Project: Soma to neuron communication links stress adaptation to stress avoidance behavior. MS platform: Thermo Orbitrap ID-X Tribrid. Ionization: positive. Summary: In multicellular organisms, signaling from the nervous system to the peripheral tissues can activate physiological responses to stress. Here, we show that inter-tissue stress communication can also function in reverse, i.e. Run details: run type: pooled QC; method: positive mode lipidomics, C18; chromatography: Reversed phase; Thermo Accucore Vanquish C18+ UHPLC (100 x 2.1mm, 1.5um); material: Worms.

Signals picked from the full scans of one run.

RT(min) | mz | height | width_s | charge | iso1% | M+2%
13.45 | 805.606 | 2.1e5 | 12 | 1 | 58 | -
13.45 | 833.638 | 1.9e5 | 9 | - | - | -
13.45 | 432.259 | 1.9e5 | 56 | - | - | -
13.45 | 802.535 | 1.8e5 | 8 | 1 | 63 | -
13.45 | 446.311 | 1.5e5 | 56 | - | - | -
13.45 | 852.658 | 1.5e5 | 11 | 1 | 61 | -
13.45 | 450.306 | 1.5e5 | 24 | - | - | -
13.47 | 436.342 | 9.0e5 | 43 | - | - | -
13.47 | 362.217 | 7.2e5 | 58 | - | - | -
13.47 | 406.243 | 5.0e5 | 35 | 1 | 22 | -
13.47 | 364.233 | 4.8e5 | 26 | 1 | 14 | -
13.47 | 404.264 | 4.1e5 | 43 | 1 | 21 | -
13.47 | 390.249 | 4.0e5 | 49 | 1 | 20 | -
13.47 | 376.233 | 3.8e5 | 55 | - | - | -
13.47 | 334.222 | 3.0e5 | 33 | 1 | 23 | -
13.47 | 436.254 | 2.4e5 | 58 | - | - | -
13.47 | 1034.798 | 2.1e5 | 8 | 1 | 63 | -
13.47 | 402.249 | 2.0e5 | 58 | - | - | -
13.47 | 330.228 | 1.8e5 | 49 | - | - | -
13.47 | 460.290 | 1.7e5 | 41 | - | - | -
13.47 | 386.254 | 1.7e5 | 38 | - | - | -
13.47 | 318.228 | 1.6e5 | 37 | - | - | -
13.50 | 346.222 | 4.8e5 | 50 | - | - | -
13.50 | 408.259 | 4.0e5 | 21 | - | - | -
13.50 | 448.290 | 3.6e5 | 38 | 1 | 22 | -
13.50 | 320.207 | 2.8e5 | 53 | - | - | -
13.50 | 392.264 | 2.8e5 | 34 | 1 | 21 | -
13.50 | 464.285 | 2.7e5 | 21 | 1 | 23 | -
13.50 | 352.233 | 2.5e5 | 27 | - | - | -
13.50 | 348.238 | 2.4e5 | 35 | - | - | -
13.50 | 462.306 | 2.3e5 | 27 | 1 | 25 | -
13.50 | 288.181 | 2.1e5 | 58 | - | - | -
13.50 | 418.280 | 1.9e5 | 35 | - | - | -
13.50 | 434.275 | 1.9e5 | 37 | - | - | -
13.50 | 300.181 | 1.8e5 | 32 | - | - | -
13.50 | 290.196 | 1.8e5 | 33 | - | - | -
13.50 | 478.301 | 1.7e5 | 33 | - | - | -
13.50 | 422.275 | 1.7e5 | 37 | - | - | -
13.50 | 506.332 | 1.7e5 | 23 | - | - | -
13.50 | 462.270 | 1.7e5 | 53 | - | - | -
13.50 | 406.280 | 1.6e5 | 34 | - | - | -
13.50 | 434.238 | 1.5e5 | 61 | - | - | -
13.50 | 294.191 | 1.5e5 | 24 | - | - | -
13.52 | 784.585 | 1.0e6 | 9 | 1 | 48 | -
13.52 | 420.259 | 3.7e5 | 53 | 1 | 23 | -
13.52 | 832.582 | 3.1e5 | 11 | 1 | 51 | -
13.52 | 632.525 | 2.7e5 | 15 | 1 | 44 | -
13.52 | 332.207 | 2.6e5 | 53 | - | - | -
13.52 | 302.196 | 2.5e5 | 55 | - | - | -
13.52 | 388.269 | 2.5e5 | 37 | - | - | -
13.52 | 446.275 | 1.9e5 | 55 | - | - | -
13.52 | 700.528 | 1.9e5 | 9 | 1 | 35 | -
13.52 | 388.233 | 1.7e5 | 52 | - | - | -
13.52 | 378.249 | 1.7e5 | 30 | - | - | -
13.52 | 806.567 | 1.6e5 | 11 | 1 | 60 | -
13.55 | 738.543 | 3.7e5 | 9 | 1 | 52 | -
13.55 | 476.285 | 1.6e5 | 56 | - | - | -
13.57 | 478.389 | 2.3e5 | 32 | - | - | -
13.57 | 778.536 | 2.2e5 | 11 | 1 | 42 | -
13.60 | 746.570 | 6.3e5 | 12 | 1 | 48 | -
13.60 | 821.603 | 3.0e5 | 11 | - | - | -
13.60 | 818.638 | 2.5e5 | 9 | 1 | 48 | -
13.60 | 870.598 | 2.3e5 | 9 | 1 | 48 | -
13.62 | 794.568 | 6.3e5 | 11 | 1 | 43 | -
13.62 | 830.637 | 3.7e5 | 9 | 1 | 59 | -
13.62 | 790.535 | 2.9e5 | 11 | 1 | 54 | -
13.62 | 437.346 | 2.5e5 | 44 | - | - | -
13.62 | 817.643 | 1.7e5 | 9 | - | - | -
13.62 | 686.571 | 1.6e5 | 8 | - | - | -
13.62 | 859.689 | 1.6e5 | 9 | 1 | 67 | -
13.65 | 834.598 | 1.2e6 | 9 | 1 | 51 | -
13.65 | 870.669 | 7.4e5 | 11 | 1 | 58 | 17
13.65 | 658.540 | 7.0e5 | 9 | 1 | 48 | -
13.65 | 808.620 | 5.3e5 | 8 | 1 | 48 | -
13.65 | 778.595 | 5.2e5 | 9 | 1 | 50 | -
13.65 | 669.334 | 5.1e5 | 9 | 1 | 30 | -
13.65 | 873.705 | 3.3e5 | 9 | 1 | 48 | -
13.65 | 288.253 | 2.7e5 | 58 | - | - | -
13.65 | 899.721 | 2.0e5 | 8 | 1 | 53 | -
13.65 | 682.540 | 1.5e5 | 11 | 1 | 55 | -
13.67 | 649.480 | 4.3e5 | 8 | 1 | 46 | -
13.67 | 672.556 | 3.7e5 | 8 | 1 | 49 | -
13.67 | 568.530 | 1.8e5 | 8 | - | - | -
13.70 | 550.628 | 6.0e5 | 12 | 1 | 44 | -
13.70 | 764.559 | 4.5e5 | 8 | 1 | 57 | -
13.70 | 911.721 | 1.8e5 | 11 | 1 | 57 | -
13.73 | 846.598 | 1.8e6 | 9 | 1 | 54 | -
13.73 | 728.559 | 9.6e5 | 9 | 1 | 42 | 12
13.73 | 776.558 | 2.6e5 | 9 | 1 | 64 | -
13.75 | 620.525 | 1.8e5 | 11 | 1 | 43 | -
13.78 | 772.525 | 6.1e5 | 9 | 1 | 48 | 15
13.78 | 692.522 | 5.1e5 | 9 | 1 | 50 | -
13.78 | 837.647 | 1.6e5 | 8 | - | - | -
13.80 | 770.605 | 6.4e5 | 9 | 1 | 58 | 10
13.80 | 941.680 | 2.0e5 | 8 | 1 | 62 | -
13.83 | 1468.073 | 4.8e5 | 8 | 1 | 107 | 47
13.83 | 1474.084 | 2.0e5 | 9 | 1 | 82 | 42
13.85 | 1494.088 | 3.9e5 | 8 | 1 | 98 | -
13.90 | 1462.084 | 1.2e6 | 9 | 1 | 105 | 43
13.90 | 1488.100 | 1.2e6 | 9 | 1 | 90 | 44
13.90 | 766.535 | 5.0e5 | 15 | 1 | 52 | -
13.90 | 1436.069 | 4.0e5 | 9 | 1 | 92 | 41
13.90 | 806.638 | 3.3e5 | 9 | 1 | 45 | -
13.90 | 831.659 | 1.6e5 | 9 | - | - | -
13.93 | 1492.131 | 7.1e5 | 9 | 1 | 91 | 37
13.95 | 745.622 | 1.5e6 | 11 | 1 | 50 | 14
13.95 | 740.520 | 2.6e5 | 18 | - | - | -
13.98 | 796.582 | 1.4e6 | 11 | 1 | 49 | -
13.98 | 794.605 | 4.7e5 | 8 | 1 | 56 | -
13.98 | 729.425 | 4.5e5 | 14 | 1 | 58 | 17
13.98 | 774.637 | 2.9e5 | 8 | - | - | -
13.98 | 702.543 | 2.3e5 | 9 | 1 | 57 | -
13.98 | 836.616 | 1.9e5 | 12 | 1 | 73 | -
14.00 | 758.559 | 1.6e5 | 8 | - | - | -
14.03 | 483.477 | 4.6e5 | 9 | 1 | 37 | -
14.03 | 405.445 | 1.8e5 | 8 | - | - | -
14.05 | 786.552 | 4.2e5 | 8 | 1 | 45 | -
14.05 | 786.562 | 2.4e5 | 8 | - | - | -
14.08 | 873.705 | 2.0e5 | 9 | 1 | 62 | -
14.08 | 798.093 | 1.7e5 | 6 | - | - | -
14.13 | 779.654 | 1.5e5 | 6 | - | - | -
14.16 | 770.605 | 5.6e5 | 15 | 1 | 73 | -
14.16 | 1437.045 | 5.2e5 | 14 | 1 | 116 | -
14.18 | 722.527 | 1.2e6 | 11 | 1 | 62 | 29
14.18 | 706.536 | 1.0e6 | 6 | 1 | 44 | -
14.18 | 740.559 | 9.2e5 | 6 | 1 | 40 | -
14.18 | 810.600 | 8.0e5 | 6 | 1 | 51 | -
14.18 | 758.569 | 5.6e5 | 11 | 1 | 52 | -
14.18 | 608.525 | 5.3e5 | 6 | 1 | 43 | -
14.18 | 1070.757 | 3.3e5 | 9 | - | - | -
14.18 | 339.289 | 3.2e5 | 9 | - | - | -
14.18 | 701.409 | 1.9e5 | 11 | - | - | -
14.21 | 1325.899 | 1.8e6 | 8 | 1 | 86 | 61
14.21 | 1430.994 | 9.3e5 | 6 | 1 | 109 | 71
14.21 | 759.612 | 3.9e5 | 12 | - | - | -
14.21 | 750.602 | 3.9e5 | 9 | - | - | -
14.21 | 793.564 | 3.6e5 | 11 | 1 | 65 | -
14.21 | 778.590 | 3.6e5 | 8 | - | - | -
14.21 | 694.495 | 2.9e5 | 11 | - | - | -
14.21 | 424.364 | 1.6e5 | 17 | - | - | -
14.23 | 794.586 | 1.7e6 | 11 | 1 | 43 | -
14.23 | 663.491 | 1.7e6 | 9 | - | - | -
14.23 | 1463.062 | 1.7e6 | 8 | 1 | 87 | 44
14.23 | 720.511 | 1.6e6 | 8 | - | - | -
14.23 | 1347.882 | 1.5e6 | 11 | 1 | 99 | 44
14.23 | 1439.084 | 1.3e6 | 6 | 1 | 33 | -
14.23 | 808.621 | 5.6e5 | 6 | - | - | -
14.23 | 774.540 | 4.9e5 | 9 | - | - | -
14.23 | 1476.067 | 3.8e5 | 9 | - | - | -
14.23 | 786.535 | 3.4e5 | 17 | 1 | 54 | -
14.23 | 730.538 | 2.6e5 | 9 | - | - | -
14.23 | 1406.998 | 2.5e5 | 11 | 1 | 129 | -
14.23 | 1475.062 | 2.3e5 | 11 | - | - | -
14.23 | 283.154 | 2.3e5 | 129 | - | - | -
14.26 | 684.556 | 1.2e6 | 9 | 1 | 41 | -
14.26 | 728.559 | 5.7e5 | 6 | - | - | -
14.26 | 1380.985 | 4.7e5 | 9 | 1 | 80 | -
14.26 | 862.631 | 4.4e5 | 8 | 1 | 66 | -
14.26 | 1471.092 | 2.2e5 | 6 | - | - | -
14.28 | 748.585 | 1.4e6 | 9 | 1 | 49 | -
14.28 | 797.613 | 5.9e5 | 12 | - | - | -
14.31 | 1321.044 | 1.3e6 | 6 | 1 | 85 | 48
14.31 | 1304.017 | 6.8e5 | 6 | 1 | 116 | 43
14.31 | 497.529 | 6.5e5 | 8 | - | - | -
14.31 | 1326.000 | 6.3e5 | 6 | 1 | 88 | -
14.31 | 644.619 | 4.5e5 | 8 | 1 | 53 | -
14.31 | 461.508 | 4.0e5 | 8 | - | - | -
14.31 | 627.592 | 3.2e5 | 8 | - | - | -
14.31 | 802.596 | 3.0e5 | 11 | 1 | 49 | -
14.31 | 740.520 | 2.0e5 | 8 | - | - | -
14.33 | 1349.076 | 5.7e5 | 6 | 1 | 85 | -
14.33 | 796.584 | 4.9e5 | 14 | 1 | 49 | -
14.33 | 771.636 | 2.1e5 | 9 | - | - | -
14.33 | 1492.130 | 1.5e5 | 8 | - | - | -
14.36 | 433.477 | 1.1e6 | 8 | 1 | 32 | -
14.36 | 632.525 | 9.5e5 | 8 | 1 | 51 | -
14.36 | 1304.117 | 8.7e5 | 8 | 1 | 89 | -
14.36 | 742.692 | 8.5e5 | 8 | 1 | 39 | -
14.36 | 1282.136 | 7.4e5 | 6 | 1 | 84 | 53
14.36 | 1441.181 | 6.8e5 | 8 | 1 | 92 | 53
14.36 | 760.585 | 6.5e5 | 9 | 1 | 40 | -
14.36 | 1415.164 | 6.2e5 | 6 | 1 | 78 | -
14.36 | 714.660 | 5.4e5 | 8 | 1 | 43 | -
14.36 | 620.525 | 4.1e5 | 20 | 1 | 42 | -
14.36 | 1463.161 | 2.9e5 | 8 | 1 | 97 | 42
14.36 | 1437.144 | 2.6e5 | 6 | - | - | -
14.36 | 451.487 | 2.5e5 | 6 | 1 | 31 | -
14.36 | 679.527 | 2.4e5 | 8 | - | - | -
14.36 | 769.608 | 1.6e5 | 8 | - | - | -
14.38 | 700.645 | 5.4e5 | 8 | 1 | 54 | -
14.38 | 776.580 | 1.9e5 | 8 | - | - | -
14.38 | 272.149 | 1.5e5 | 172 | - | - | -
14.41 | 1305.064 | 2.1e5 | 6 | - | - | -
14.41 | 274.274 | 1.6e5 | 23 | - | - | -
14.44 | 663.496 | 1.3e6 | 9 | 1 | 44 | 11
14.44 | 796.621 | 1.0e6 | 9 | 1 | 46 | -
14.44 | 448.290 | 3.1e5 | 21 | - | - | -
14.44 | 432.295 | 2.5e5 | 23 | - | - | -
14.44 | 352.233 | 2.3e5 | 20 | - | - | -
14.44 | 434.275 | 2.2e5 | 24 | - | - | -
